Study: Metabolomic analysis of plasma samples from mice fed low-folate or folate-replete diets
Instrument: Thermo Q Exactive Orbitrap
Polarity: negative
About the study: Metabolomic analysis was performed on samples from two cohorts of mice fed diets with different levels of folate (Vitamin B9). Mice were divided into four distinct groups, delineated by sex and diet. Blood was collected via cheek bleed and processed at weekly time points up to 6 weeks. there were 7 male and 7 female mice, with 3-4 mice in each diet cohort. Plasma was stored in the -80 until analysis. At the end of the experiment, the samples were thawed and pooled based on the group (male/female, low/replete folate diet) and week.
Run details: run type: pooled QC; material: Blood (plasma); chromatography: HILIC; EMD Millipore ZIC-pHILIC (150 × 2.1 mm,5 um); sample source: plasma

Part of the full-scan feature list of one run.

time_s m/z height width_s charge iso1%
509 180.927 3.6e4 5 - -
509 263.759 3.5e4 9 - -
509 329.978 2.3e4 5 - -
510 316.881 7.0e4 17 - -
510 264.758 6.3e4 13 - -
510 255.882 6.0e4 14 - -
510 261.759 5.5e4 13 - -
510 230.917 4.5e4 8 - -
510 318.878 3.8e4 13 - -
510 152.940 3.8e4 14 - -
510 266.755 3.6e4 18 - -
510 258.760 2.9e4 9 - -
511 138.876 8.4e4 7 - -
511 260.759 8.0e4 9 - -
511 394.858 5.4e4 17 1 40
511 193.014 5.1e4 11 - -
511 214.914 3.0e4 9 - -
511 452.817 2.8e4 13 - -
511 74.962 2.5e4 14 - -
511 99.020 1.8e4 19 - -
512 136.878 8.2e4 8 - -
512 173.010 4.9e4 15 - -
512 198.893 4.0e4 12 - -
512 217.049 3.3e4 14 - -
512 278.929 3.2e4 9 - -
512 317.881 3.1e4 11 - -
512 200.890 2.6e4 13 - -
512 127.015 2.4e4 28 - -
513 294.180 1.1e5 12 - -
513 203.093 5.4e4 11 - -
513 277.932 5.1e4 11 - -
513 421.931 4.1e4 11 - -
513 228.088 3.7e4 7 - -
513 390.875 3.5e4 11 - -
513 242.104 3.2e4 11 - -
513 208.986 2.3e4 15 - -
513 151.052 2.1e4 6 - -
513 216.088 2.0e4 9 - -
514 268.801 1.3e5 7 - -
514 290.906 1.2e5 12 - -
